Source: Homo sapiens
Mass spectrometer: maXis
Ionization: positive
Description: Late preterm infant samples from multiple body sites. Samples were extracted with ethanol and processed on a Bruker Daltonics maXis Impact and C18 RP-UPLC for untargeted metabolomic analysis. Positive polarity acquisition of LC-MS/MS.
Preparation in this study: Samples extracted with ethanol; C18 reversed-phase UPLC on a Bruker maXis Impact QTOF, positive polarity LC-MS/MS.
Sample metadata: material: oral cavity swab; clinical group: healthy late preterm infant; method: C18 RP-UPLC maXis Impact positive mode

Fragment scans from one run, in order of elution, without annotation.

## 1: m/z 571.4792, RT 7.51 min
71.0891:5 85.1044:13 89.0633:55 113.1366:5 127.1530:6 133.0909:100 134.0942:6 141.1695:5 177.1186:47 183.2172:18 221.1461:10 271.2728:7 327.2120:6 362.2445:14 362.7476:7 371.2401:18 553.4498:21 554.4517:7

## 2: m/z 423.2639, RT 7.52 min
134.9887:13 153.0001:49 162.9847:37 180.9958:100 181.9990:4 199.0069:14 237.0602:3

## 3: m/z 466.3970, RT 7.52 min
71.0894:11 85.1045:23 89.0630:100 90.0666:4 113.1368:6 133.0905:95 134.0949:6 152.9996:5 161.0703:13 162.9847:5 177.1185:30 180.9961:30 183.2163:6 195.1294:5 199.0062:5 239.1549:8 252.1746:31 283.1845:15

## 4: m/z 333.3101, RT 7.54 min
71.0895:19 85.1038:31 86.1088:4 89.0633:100 90.0662:4 91.0571:29 99.1210:7 105.0392:7 107.0734:7 127.1502:3 133.0908:19 149.0646:22 150.0659:5 151.1019:50 240.2769:53 241.2813:11

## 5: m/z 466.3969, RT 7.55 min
71.0885:14 85.1044:28 89.0626:100 90.0660:7 97.1046:4 113.1353:5 127.1530:5 133.0903:87 134.0943:6 161.0706:9 177.1184:26 180.9945:11 183.2171:6 195.1299:5 239.1564:5 252.1749:15 283.1842:14 431.2586:8

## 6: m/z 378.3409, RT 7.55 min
71.0894:14 85.1043:19 89.0630:100 90.0671:3 99.1202:2 107.0748:5 111.1201:2 117.0971:2 133.0906:63 134.0932:4 145.1097:3 151.1002:16 159.1206:2 177.1173:11 178.1204:3 195.1290:30 196.1279:2 230.1592:3

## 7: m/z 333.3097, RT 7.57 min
71.0893:16 85.1044:29 86.1111:4 89.0632:100 91.0574:33 92.0606:4 105.0371:16 107.0733:7 133.0899:7 149.0641:39 151.1012:32 240.2741:29 241.2812:9

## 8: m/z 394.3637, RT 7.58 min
71.0884:16 85.1046:27 86.1082:6 89.0630:100 119.0906:5 131.0924:7 133.0901:81 134.0920:5 151.1009:27 157.1047:5 159.1204:5 177.1171:21 195.1290:72 196.1314:6 217.1544:5 230.1600:12 251.0885:5 377.3371:6

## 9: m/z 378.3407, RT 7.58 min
71.0893:19 83.0882:4 85.1038:35 87.0481:5 89.0629:100 90.0678:9 95.0893:4 107.0762:5 127.1537:4 133.0902:77 134.0947:6 149.0657:3 151.1030:13 177.1177:11 195.1287:32 196.1314:3 207.0562:3 230.1603:4

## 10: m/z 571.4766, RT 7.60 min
71.0888:6 85.1051:12 89.0630:64 117.0947:5 127.1519:6 133.0904:100 134.0938:7 177.1177:48 178.1213:5 183.2168:18 221.1451:10 227.2439:5 271.2716:9 315.2992:6 327.2101:5 371.2381:20 553.4467:22 554.4512:7

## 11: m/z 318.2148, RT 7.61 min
105.0369:23 106.0396:18 145.0202:9 149.0630:40 150.0675:40 161.0682:12 163.0314:17 181.0437:12 183.0837:12 205.0950:20 207.0602:41 225.0699:11 227.1122:18 233.0774:29 251.0875:42 277.1034:35 296.1964:13 318.2154:100

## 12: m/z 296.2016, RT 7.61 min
126.0481:10 145.0211:11 148.0612:11 161.0699:33 163.0322:43 181.0451:29 183.0836:37 189.0494:30 205.0969:28 207.0593:59 225.0718:17 233.0764:38 251.0869:67 252.0885:8 274.1858:12 277.1035:52 278.1078:7 296.2021:100

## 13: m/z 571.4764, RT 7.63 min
71.0885:6 85.1040:11 89.0629:65 99.1206:4 133.0902:100 134.0940:7 163.0805:5 177.1176:43 183.2158:17 221.1443:9 271.2704:4 283.1825:5 315.2993:5 327.2104:6 371.2381:27 372.2423:5 553.4461:18 554.4487:6

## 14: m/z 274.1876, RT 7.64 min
100.9948:12 113.0389:9 126.0477:11 139.0565:43 145.0215:33 148.0608:20 161.0702:95 163.0336:70 181.0434:54 183.0837:68 189.0488:28 207.0596:100 208.0626:12 225.0714:20 231.0610:8 233.0772:26 251.0876:75 274.1890:42

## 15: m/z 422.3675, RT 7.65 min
71.0884:10 83.0894:3 85.1039:16 89.0630:64 90.0672:4 133.0896:45 134.0929:3 134.9878:12 151.1014:6 152.9992:49 162.9843:36 177.1173:8 180.9947:100 181.9987:6 195.1278:5 199.0057:14 237.0610:4 239.1560:12

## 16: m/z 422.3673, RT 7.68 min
71.0896:3 85.1052:5 89.0630:30 133.0905:19 134.0916:3 134.9874:12 151.1026:3 152.9987:51 162.9838:40 177.1175:6 180.9946:100 182.0040:2 195.1281:3 199.0061:13 237.0600:5 239.1572:7 387.2283:5

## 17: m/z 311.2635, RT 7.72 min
105.0364:53 135.1174:4 149.0638:100 197.0156:8 303.1920:11 304.2011:4 311.2632:18

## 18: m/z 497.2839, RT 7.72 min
103.0441:1 133.0898:1 169.0542:1 177.1176:1 283.1823:1 293.1424:1 295.1582:1 367.1440:2 367.2174:2 368.2237:1 385.1576:1 395.2143:3 396.2189:1 423.2050:2 441.2195:13 442.2233:3 443.2276:1 497.2836:100

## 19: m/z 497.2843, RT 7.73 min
85.1030:1 89.0625:4 133.0905:3 177.1169:1 283.1793:1 293.1439:2 295.1606:1 303.1920:1 367.1449:2 367.2179:2 385.1585:2 395.2137:5 396.2175:1 423.2097:1 441.2210:17 441.3288:1 442.2227:3 497.2839:100

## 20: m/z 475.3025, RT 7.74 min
113.0258:4 123.0113:34 141.0221:94 142.0262:8 151.0070:5 159.0329:72 160.0370:7 169.0177:100 170.0205:6 187.0281:93 188.0331:8 197.0118:12 197.0854:4 215.0243:23 225.0818:6 243.0918:6 271.0874:4 472.3452:4

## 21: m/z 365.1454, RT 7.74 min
89.0250:5 105.0339:6 243.1067:6 365.1455:100

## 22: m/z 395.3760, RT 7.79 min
81.0733:27 89.0627:22 95.0885:28 105.0729:25 107.0885:23 109.1042:21 119.0885:22 131.0894:29 133.1047:47 135.1209:19 145.1052:100 147.1209:52 157.1061:26 159.1208:96 173.1369:26 199.1532:24 213.1696:25 395.3779:69

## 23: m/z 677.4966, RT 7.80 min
133.0901:1 337.1128:6 338.1133:1 365.1452:11 366.1482:1 631.4019:1 675.4738:1 677.4966:100

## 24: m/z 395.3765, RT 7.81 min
81.0724:25 95.0881:25 105.0730:27 107.0882:21 109.1041:21 117.0729:14 119.0886:15 131.0893:28 133.1046:53 145.1049:100 147.1212:51 157.1062:25 159.1212:85 161.1364:21 173.1369:24 199.1537:20 213.1693:17 395.3777:65

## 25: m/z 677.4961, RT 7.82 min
133.0912:1 177.1185:1 337.1122:6 338.1159:1 365.1454:13 366.1490:2 631.4039:1 675.4741:1 677.4970:100

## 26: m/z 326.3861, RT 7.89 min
184.2115:2 186.2261:21 187.2296:3 326.3862:100

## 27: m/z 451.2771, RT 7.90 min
71.0883:2 85.1042:3 89.0629:10 95.0881:2 105.0370:1 133.0882:9 135.1222:2 145.1062:1 177.1194:3 239.1563:8 321.1336:2 395.2132:10 396.2162:2 435.3826:2 448.2887:1 448.3290:2 449.2825:2 451.2766:100

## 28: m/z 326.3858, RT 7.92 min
184.2109:2 186.2262:23 187.2292:2 326.3857:100

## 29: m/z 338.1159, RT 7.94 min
98.9790:36 158.9984:17 177.0144:19 224.1324:100 225.1350:19 336.2622:40 338.1183:59

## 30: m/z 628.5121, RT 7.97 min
85.1037:6 87.0479:6 89.0622:44 121.0680:11 133.0895:100 177.1165:34 197.2322:11 221.1412:9 289.2589:6 325.2063:72 326.2100:11 415.2639:31 445.3703:6 611.4839:9 625.0452:7 625.4234:6 625.4647:8 628.5104:12

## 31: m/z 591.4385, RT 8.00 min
411.3715:100 412.3747:32 413.3780:5 429.3813:3 589.4415:15

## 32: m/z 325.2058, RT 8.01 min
184.2109:11 186.2260:100 187.2308:14 197.0158:7 269.1370:6 323.1928:4 325.2058:58

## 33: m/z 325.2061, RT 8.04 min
184.2073:11 186.2264:100 187.2290:17 215.0279:11 233.0705:6 325.2074:90

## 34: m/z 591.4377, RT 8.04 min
81.0712:3 177.1169:2 333.2864:4 393.3602:5 411.3710:100 412.3749:38 413.3773:5 429.3838:4 589.4408:98 591.4450:7

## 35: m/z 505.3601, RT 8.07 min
101.0621:3 199.1000:1 337.1689:2 377.2009:1 501.3833:1 502.3414:1 502.3910:10 503.2688:1 503.3478:4 503.3927:5 503.8505:1 505.3606:100

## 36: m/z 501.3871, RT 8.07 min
121.0667:2 165.0968:2 186.0870:1 261.1177:4 289.2632:2 315.1859:2 333.2878:2 337.1680:2 498.3258:2 498.3849:1 499.2992:2 499.3850:45 501.3867:100

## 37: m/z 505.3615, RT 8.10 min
101.0622:5 147.1217:1 337.1667:2 501.3903:2 502.3910:55 503.3936:16 505.3610:100

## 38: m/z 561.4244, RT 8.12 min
87.0475:4 99.0826:5 115.0788:4 117.0938:13 157.1269:4 163.0774:6 175.1378:5 211.0293:3 229.0389:3 233.1824:3 257.0354:4 261.1115:4 307.2680:8 313.2825:3 325.2054:13 326.2088:3 559.2891:3 559.3953:100

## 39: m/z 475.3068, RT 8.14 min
113.0259:4 139.0062:17 147.1201:4 157.0171:8 185.0128:7 213.0100:5 251.0522:96 252.0552:12 269.0640:4 307.1165:100 308.1201:22 363.1803:86 364.1835:25 365.1770:2 419.2446:8 472.3443:9 473.3354:5 475.3091:3

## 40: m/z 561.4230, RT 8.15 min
79.0652:4 87.0482:11 99.0826:7 108.0892:8 117.0935:30 118.0964:4 157.1270:8 163.0791:6 167.0353:5 175.1370:20 233.1804:10 257.0352:4 261.1165:8 307.2678:5 325.2036:11 558.3583:5 559.3079:5 559.3940:100

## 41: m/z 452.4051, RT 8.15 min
85.1039:48 89.0621:91 95.0874:24 133.0895:100 239.1546:48 255.2171:22 449.3114:34

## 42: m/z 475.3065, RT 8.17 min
113.0256:3 145.0898:2 147.1206:3 175.0188:2 185.0111:2 201.1707:2 251.0524:94 252.0556:13 269.0617:4 307.1162:100 308.1197:20 363.1800:92 364.1815:18 365.1841:3 419.2439:6 420.2470:3 472.3525:5 473.3779:2

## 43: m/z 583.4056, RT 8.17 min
99.0462:1 117.0945:3 133.0912:1 175.1378:1 233.1793:1 313.2030:1 331.2166:2 337.1151:1 371.2498:1 389.2578:1 447.3013:2 505.3443:2 563.3816:1 580.3889:3 580.8988:1 581.3030:1 581.4156:2 583.4059:100

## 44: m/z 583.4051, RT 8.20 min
117.0921:3 175.1381:2 267.1608:1 277.0851:1 295.0843:1 323.0843:1 331.2113:1 371.2469:1 389.2608:3 447.2973:2 505.3480:1 563.3937:2 580.3964:3 580.8928:2 581.3059:2 581.3611:1 581.4080:2 583.4058:100

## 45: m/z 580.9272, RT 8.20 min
117.0940:45 175.1383:35 180.9939:39 219.0108:16 235.0048:34 244.9898:33 255.1601:16 263.0010:100 264.0017:22 267.1651:13 291.0699:13 319.0611:40 337.1130:21 389.2654:17 447.3005:22 505.3393:25 563.3824:18 579.3418:15

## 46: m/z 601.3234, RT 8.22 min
177.0329:2 179.0724:11 259.0396:12 315.1039:33 316.1064:4 427.1952:2 443.1903:3 445.2053:2 471.1856:8 472.1896:2 499.2533:9 500.2548:2 501.2690:4 527.2492:14 528.2505:4 545.2606:16 546.2632:4 601.3237:100

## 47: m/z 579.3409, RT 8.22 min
152.9986:7 162.9831:9 180.9940:45 199.0051:9 216.9949:7 219.0099:8 235.0053:34 237.0575:9 244.9901:20 263.0009:100 264.0046:9 281.0115:4 291.0701:4 293.1220:4 319.0648:16 375.1282:6 393.1395:6 449.2038:8

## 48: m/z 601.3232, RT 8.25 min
177.0330:3 179.0719:14 259.0397:16 315.1035:41 316.1068:5 427.1941:2 443.1896:4 445.2039:2 471.1858:10 472.1894:2 499.2531:11 500.2564:3 501.2679:5 527.2484:18 528.2516:5 545.2596:18 546.2636:4 601.3235:100

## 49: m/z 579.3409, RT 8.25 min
152.9984:8 162.9827:8 180.9938:49 199.0049:9 216.9945:8 219.0104:9 235.0053:35 236.0089:3 237.0575:9 244.9897:21 263.0009:100 264.0043:9 281.0110:4 291.0688:4 319.0647:13 375.1282:5 393.1398:5 449.2036:7

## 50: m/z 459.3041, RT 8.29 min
107.0860:5 109.0316:6 109.1018:6 121.1036:6 125.0246:6 125.0986:5 127.0419:37 149.1381:6 151.0060:6 153.0213:22 169.0163:10 171.0330:10 197.0135:20 199.0280:100 200.0331:11 215.0241:7 217.0387:12 457.3583:88

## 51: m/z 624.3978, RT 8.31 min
477.9986:4 540.0157:10 558.0265:4 622.0405:100

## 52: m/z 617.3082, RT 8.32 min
269.1431:11 317.1781:7 393.9806:11 401.2964:10 413.9861:9 415.9853:9 431.1172:16 455.9894:10 476.0028:11 477.9996:23 481.2621:9 487.1795:8 540.0173:56 558.0222:19 561.2522:16 614.4371:20 615.4477:15 617.3167:100

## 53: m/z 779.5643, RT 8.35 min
89.0595:2 117.0946:2 133.0890:6 149.0615:4 169.0314:2 184.0781:6 309.2804:2 337.1136:2 365.1456:2 467.2785:2 481.2669:4 775.4798:2 776.4881:7 777.4971:5 777.5643:4 779.5634:100

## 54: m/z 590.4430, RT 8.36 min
108.0889:20 117.0942:64 143.0374:59 157.1246:22 171.0326:23 175.1353:36 180.9951:34 189.0421:22 233.0956:26 233.1785:21 245.1079:34 295.1594:28 323.1522:26 379.2184:99 380.2216:21 397.2284:100 533.2597:60 587.4213:25

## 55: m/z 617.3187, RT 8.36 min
179.0722:12 259.0388:10 269.1418:22 275.0354:5 315.1025:25 331.0997:7 333.1150:6 389.1784:10 393.9771:6 475.9995:5 477.9968:6 515.2460:6 540.0152:21 543.2441:8 558.0280:7 561.2558:10 615.4432:4 617.3185:100

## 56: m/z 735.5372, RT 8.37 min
71.0886:1 89.0618:1 133.0903:2 149.0646:1 155.1096:1 177.1163:1 184.0781:1 213.0649:1 247.2110:1 337.1088:1 437.2349:1 556.4655:2 732.4644:6 732.9877:2 733.3990:2 733.4804:4 735.5371:100

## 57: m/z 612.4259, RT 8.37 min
117.0931:3 155.0723:2 175.1357:2 180.9930:7 199.0053:2 209.0610:3 259.0400:2 265.1272:2 269.1429:4 283.2695:6 315.1015:4 321.1901:2 417.2424:3 447.2982:2 609.3487:7 609.4177:2 610.3492:3 612.4266:100

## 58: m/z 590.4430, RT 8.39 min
87.0469:15 99.0829:14 108.0887:20 115.0786:9 117.0935:23 157.1256:12 163.0556:8 175.1365:20 209.0612:33 227.0935:6 233.1808:11 265.1259:24 266.1278:7 379.2177:10 397.2272:11 533.2570:7 587.4230:100 588.4281:38

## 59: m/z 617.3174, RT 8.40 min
179.0717:11 259.0392:17 269.1414:19 275.0324:8 315.1029:26 331.0995:7 389.1754:13 393.9764:9 401.2921:8 476.0026:7 477.9966:11 540.0159:35 543.2419:8 558.0277:14 561.2505:11 613.9293:12 615.4547:8 617.3190:100

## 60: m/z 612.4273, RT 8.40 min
99.0099:2 117.0931:3 175.1372:2 180.9944:4 209.0619:2 265.1239:2 269.1381:2 283.2680:2 315.1026:3 317.1798:2 389.2573:2 417.2497:3 447.3050:2 608.8835:2 609.3438:5 609.4127:4 610.3403:3 612.4263:100
